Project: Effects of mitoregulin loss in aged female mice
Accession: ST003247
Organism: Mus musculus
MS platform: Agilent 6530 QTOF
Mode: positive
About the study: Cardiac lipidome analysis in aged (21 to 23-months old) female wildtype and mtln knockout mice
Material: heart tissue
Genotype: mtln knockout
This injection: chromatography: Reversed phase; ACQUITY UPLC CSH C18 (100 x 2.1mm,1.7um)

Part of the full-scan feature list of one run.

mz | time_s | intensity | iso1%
890.856 | 889 | 1.6e4 | 63
942.886 | 889 | 1.2e4 | 65
998.917 | 889 | 9.4e3 | 70
1000.948 | 889 | 7.3e3 | 70
1036.941 | 889 | 7.1e3 | 73
838.818 | 889 | 6.6e3 | 59
283.175 | 889 | 6.4e3 | -
765.581 | 889 | 5.4e3 | -
869.775 | 889 | 4.6e3 | 81
831.757 | 889 | 2.1e3 | -
817.739 | 889 | 2.0e3 | 61
228.106 | 889 | 2.0e3 | -
820.771 | 889 | 1.9e3 | -
809.775 | 889 | 1.8e3 | -
968.896 | 890 | 8.6e3 | 64
1026.973 | 890 | 4.4e3 | 73
871.785 | 890 | 3.9e3 | -
912.830 | 890 | 3.8e3 | -
821.772 | 890 | 3.0e3 | -
1052.990 | 890 | 2.8e3 | 75
819.757 | 890 | 2.5e3 | -
846.800 | 890 | 2.4e3 | -
778.595 | 890 | 1.8e3 | -
1121.023 | 890 | 1.7e3 | 67
992.920 | 890 | 1.2e4 | 64
289.293 | 890 | 4.5e3 | -
1062.966 | 890 | 3.1e3 | 68
811.625 | 890 | 2.6e3 | -
1076.987 | 890 | 2.2e3 | 85
810.601 | 890 | 1.8e3 | -
935.885 | 891 | 2.3e4 | 44
1030.974 | 891 | 2.1e4 | 77
1044.990 | 891 | 2.0e4 | 72
331.161 | 891 | 1.9e4 | 17
1019.965 | 891 | 8.2e3 | -
1005.958 | 891 | 7.0e3 | 52
1083.006 | 891 | 4.9e3 | 72
965.880 | 891 | 3.8e3 | -
1279.180 | 891 | 3.6e3 | 98
833.771 | 891 | 2.8e3 | -
822.770 | 891 | 2.6e3 | -
1067.002 | 891 | 2.2e3 | -
238.211 | 891 | 2.0e3 | -
1168.127 | 891 | 1.7e3 | -
1056.992 | 892 | 2.1e4 | 70
1071.007 | 892 | 1.9e4 | 71
1012.933 | 892 | 1.6e4 | 72
979.938 | 892 | 3.4e3 | -
492.406 | 892 | 3.4e3 | -
241.222 | 892 | 2.8e3 | -
1125.047 | 892 | 2.3e3 | -
1021.946 | 892 | 2.3e3 | -
529.444 | 892 | 1.9e3 | -
266.244 | 892 | 1.9e3 | -
1141.048 | 892 | 1.8e3 | 88
338.342 | 892 | 1.7e3 | -
1097.019 | 893 | 1.6e4 | 83
252.228 | 893 | 2.9e3 | -
501.410 | 893 | 2.8e3 | 47
515.426 | 893 | 2.8e3 | 43
1183.061 | 893 | 2.5e3 | 76
1064.980 | 893 | 2.2e3 | -
823.788 | 893 | 2.1e3 | -
1157.045 | 893 | 2.1e3 | 76
1038.954 | 893 | 4.3e3 | 66
835.795 | 893 | 3.4e3 | -
845.771 | 893 | 2.8e3 | -
1212.997 | 893 | 2.6e3 | 92
853.798 | 893 | 2.1e3 | -
1007.945 | 893 | 2.0e3 | -
835.607 | 893 | 1.8e3 | -
239.224 | 894 | 7.9e3 | -
211.193 | 894 | 7.5e3 | 13
949.884 | 894 | 6.8e3 | -
922.857 | 894 | 5.6e3 | -
227.206 | 894 | 4.2e3 | -
873.790 | 894 | 3.9e3 | -
944.897 | 895 | 1.5e4 | 66
918.885 | 895 | 1.5e4 | 68
892.868 | 895 | 1.2e4 | 66
1000.928 | 895 | 9.9e3 | 70
970.907 | 895 | 9.7e3 | 67
866.843 | 895 | 5.9e3 | -
1028.985 | 895 | 4.8e3 | 79
911.820 | 895 | 4.7e3 | -
1003.965 | 895 | 4.0e3 | -
848.791 | 895 | 3.7e3 | -
847.789 | 895 | 3.3e3 | -
1055.001 | 895 | 2.8e3 | -
837.795 | 895 | 2.4e3 | -
344.229 | 895 | 5.4e3 | -
923.833 | 895 | 5.3e3 | -
849.793 | 895 | 4.0e3 | -
478.390 | 895 | 3.9e3 | -
913.833 | 895 | 3.7e3 | -
950.875 | 895 | 3.7e3 | -
861.813 | 895 | 3.2e3 | -
487.395 | 895 | 1.8e3 | -
925.828 | 896 | 4.8e3 | -
1040.973 | 896 | 3.9e3 | -
388.256 | 896 | 2.4e3 | 34
1014.950 | 897 | 1.4e4 | 78
1073.018 | 897 | 8.8e3 | 71
1060.006 | 897 | 7.9e3 | 44
1085.019 | 897 | 4.9e3 | 75
1033.986 | 897 | 3.8e3 | 60
939.848 | 897 | 3.7e3 | -
1100.035 | 897 | 3.4e3 | 45
1048.000 | 897 | 3.4e3 | 59
991.921 | 897 | 3.1e3 | -
859.786 | 897 | 3.0e3 | -
172.882 | 897 | 2.4e3 | -
1022.947 | 897 | 1.9e3 | -
225.209 | 897 | 1.3e4 | -
300.202 | 897 | 8.7e3 | -
242.284 | 897 | 3.0e3 | -
914.839 | 897 | 2.5e3 | -
165.049 | 899 | 2.8e3 | -
388.273 | 899 | 2.4e3 | -
213.196 | 899 | 2.3e3 | -
240.160 | 900 | 2.1e3 | -
238.220 | 900 | 2.1e3 | -
239.231 | 901 | 8.0e3 | -
241.230 | 901 | 2.9e3 | -
225.215 | 902 | 1.3e4 | 15
252.236 | 902 | 2.8e3 | -
266.252 | 902 | 2.3e3 | -
242.287 | 902 | 2.9e3 | -
330.342 | 903 | 2.5e3 | -
213.190 | 904 | 2.4e3 | -
288.296 | 905 | 2.2e4 | 19
331.166 | 905 | 1.6e4 | -
256.179 | 905 | 5.6e3 | -
905.877 | 905 | 3.7e3 | -
948.938 | 905 | 3.6e3 | -
974.966 | 905 | 3.0e3 | -
289.119 | 905 | 3.0e3 | -
975.931 | 905 | 2.3e3 | -
1268.196 | 905 | 5.1e3 | -
1247.162 | 905 | 4.7e3 | -
905.857 | 905 | 3.6e3 | -
979.887 | 905 | 3.3e3 | 76
984.905 | 905 | 3.1e3 | -
941.862 | 905 | 3.1e3 | -
929.859 | 905 | 3.1e3 | 76
920.877 | 905 | 2.6e3 | -
922.881 | 905 | 2.4e3 | -
1018.960 | 905 | 2.3e3 | -
992.904 | 905 | 2.2e3 | -
916.853 | 905 | 1.9e3 | -
1284.125 | 905 | 1.8e3 | -
915.861 | 906 | 2.5e3 | -
907.889 | 906 | 2.2e3 | -
981.893 | 907 | 3.9e3 | 80
1123.042 | 907 | 3.7e3 | 85
969.888 | 907 | 3.4e3 | -
1124.038 | 907 | 2.7e3 | -
1097.024 | 907 | 2.2e3 | -
316.326 | 907 | 9.4e3 | -
943.895 | 907 | 2.8e3 | -
751.575 | 907 | 2.6e3 | -
906.862 | 907 | 2.5e3 | -
994.904 | 907 | 2.4e3 | -
240.155 | 907 | 2.2e3 | -
1097.045 | 907 | 2.0e3 | 93
266.246 | 907 | 1.7e3 | -
211.193 | 908 | 7.3e3 | -
919.884 | 908 | 3.1e3 | -
1005.906 | 908 | 2.8e3 | 77
492.415 | 908 | 2.7e3 | -
1033.949 | 908 | 2.3e3 | -
326.254 | 908 | 2.1e3 | 25
226.212 | 908 | 2.0e3 | -
806.583 | 908 | 2.0e3 | -
928.856 | 908 | 1.8e3 | -
1017.914 | 908 | 1.8e3 | -
1223.151 | 908 | 1.8e3 | -
750.559 | 909 | 5.1e3 | -
995.908 | 909 | 3.2e3 | -
943.875 | 909 | 2.4e3 | -
1111.045 | 909 | 2.2e3 | -
1112.032 | 909 | 1.9e3 | -
648.463 | 910 | 3.7e3 | -
995.923 | 910 | 3.4e3 | -
969.902 | 910 | 3.2e3 | -
958.903 | 910 | 3.1e3 | -
1009.930 | 910 | 3.0e3 | 70
931.881 | 910 | 2.9e3 | 87
947.904 | 910 | 2.8e3 | -
944.886 | 910 | 2.7e3 | -
997.939 | 910 | 2.4e3 | -
317.328 | 910 | 2.1e3 | -
1329.250 | 910 | 1.9e3 | 100
1137.072 | 910 | 1.8e3 | -
764.575 | 910 | 9.2e3 | -
993.901 | 910 | 3.2e3 | -
933.898 | 910 | 3.1e3 | 68
983.903 | 910 | 3.1e3 | -
1007.914 | 910 | 2.9e3 | 68
1023.941 | 910 | 2.6e3 | 72
1035.956 | 910 | 2.6e3 | 71
985.916 | 910 | 2.5e3 | -
1031.925 | 910 | 2.0e3 | 67
1125.060 | 911 | 6.0e3 | 83
1099.041 | 911 | 2.8e3 | 81
1019.923 | 911 | 2.6e3 | 70
1209.152 | 911 | 2.5e3 | 76
998.924 | 911 | 1.9e3 | -
945.896 | 912 | 3.1e3 | -
971.907 | 912 | 2.7e3 | -
1151.074 | 912 | 2.6e3 | 87
997.922 | 912 | 2.4e3 | 69
1011.941 | 912 | 2.4e3 | -
1033.937 | 912 | 2.2e3 | -
948.905 | 912 | 2.1e3 | -
1045.940 | 912 | 1.7e3 | 75
961.917 | 912 | 2.9e3 | 67
834.602 | 912 | 2.5e3 | -
240.152 | 912 | 2.3e3 | -
970.887 | 913 | 2.6e3 | -
957.896 | 913 | 2.6e3 | -
1047.953 | 913 | 2.2e3 | 72
1139.071 | 913 | 2.0e3 | -
955.878 | 913 | 1.9e3 | -
1291.184 | 914 | 5.1e3 | 107
959.909 | 914 | 3.1e3 | -
1035.943 | 914 | 2.5e3 | -
1140.060 | 914 | 1.7e3 | -
1037.956 | 915 | 2.4e3 | 70
1034.943 | 915 | 1.9e3 | -
1399.311 | 915 | 7.9e3 | 115
121.122 | 915 | 4.6e3 | -
1127.066 | 915 | 3.8e3 | 82
973.916 | 915 | 2.8e3 | -
1025.952 | 915 | 1.8e3 | 79
1153.082 | 916 | 3.5e3 | 91
987.930 | 916 | 2.4e3 | -
1049.964 | 916 | 2.4e3 | -
266.244 | 916 | 1.8e3 | -
999.935 | 916 | 1.8e3 | -
976.940 | 916 | 1.7e3 | 87
1080.006 | 916 | 1.7e3 | -
1051.973 | 917 | 2.1e3 | 68
989.944 | 917 | 2.1e3 | -
1063.978 | 917 | 1.9e3 | -
1039.968 | 917 | 1.9e3 | 66
317.324 | 918 | 2.6e3 | -
1061.967 | 918 | 2.0e3 | -
172.883 | 919 | 2.6e3 | -
1065.988 | 919 | 2.0e3 | -
1001.950 | 919 | 1.9e3 | -
988.939 | 919 | 1.9e3 | -
1075.986 | 919 | 1.9e3 | 68
1155.092 | 920 | 2.2e3 | 85
1359.241 | 920 | 2.2e3 | 98
226.210 | 920 | 1.9e3 | -
1003.960 | 920 | 1.8e3 | -
1015.964 | 921 | 1.8e3 | 71
284.177 | 922 | 1.9e3 | -
751.563 | 923 | 2.9e3 | -
663.454 | 929 | 1.9e3 | -
1573.411 | 937 | 3.1e3 | 135
478.389 | 943 | 4.1e3 | -
344.228 | 944 | 6.4e3 | -
107.967 | 945 | 3.3e3 | -
228.105 | 949 | 3.5e3 | -
388.255 | 954 | 2.9e3 | -
288.290 | 961 | 2.2e4 | -
240.153 | 969 | 2.1e3 | -
241.222 | 971 | 2.8e3 | -
216.923 | 973 | 2.4e3 | -
330.335 | 988 | 2.8e3 | -
549.507 | 1003 | 3.7e3 | -
358.368 | 1010 | 2.6e3 | -
529.441 | 1018 | 2.6e3 | -
332.162 | 1023 | 2.5e3 | -
548.504 | 1025 | 8.7e3 | -
391.285 | 1029 | 4.5e3 | -
227.206 | 1029 | 4.4e3 | -
487.393 | 1029 | 2.0e3 | -
240.228 | 1032 | 1.8e3 | -
266.243 | 1035 | 2.2e3 | 22
515.425 | 1038 | 3.7e3 | -
331.160 | 1039 | 2.0e4 | -
492.405 | 1040 | 3.3e3 | -
680.482 | 1043 | 2.5e3 | -
332.164 | 1047 | 3.3e3 | -
226.212 | 1047 | 2.1e3 | -
289.116 | 1047 | 2.0e3 | -
252.227 | 1047 | 2.6e3 | -
356.352 | 1048 | 2.8e3 | -
501.409 | 1051 | 3.4e3 | -
316.321 | 1052 | 1.0e4 | -
239.224 | 1054 | 1.0e4 | -
225.209 | 1055 | 1.3e4 | -
241.222 | 1055 | 3.5e3 | -
242.284 | 1056 | 4.6e3 | 21
132.139 | 1057 | 2.9e3 | -
113.108 | 1057 | 2.9e3 | -
217.104 | 1058 | 2.3e4 | 9
261.131 | 1058 | 1.4e4 | 12
305.157 | 1058 | 4.6e3 | 21
233.078 | 1058 | 3.2e3 | -
277.104 | 1058 | 2.5e3 | -
226.951 | 1059 | 8.1e3 | -
365.106 | 1059 | 5.3e3 | 12
158.963 | 1059 | 2.1e3 | -
634.875 | 1059 | 1.9e3 | -
566.889 | 1059 | 1.8e3 | -
146.164 | 1060 | 5.3e3 | 13
362.925 | 1060 | 2.6e3 | -
430.915 | 1060 | 2.5e3 | -
527.159 | 1060 | 2.1e3 | -
498.901 | 1060 | 2.1e3 | -
702.865 | 1060 | 1.7e3 | -
140.068 | 1063 | 1.9e3 | -
168.119 | 1073 | 2.0e3 | -
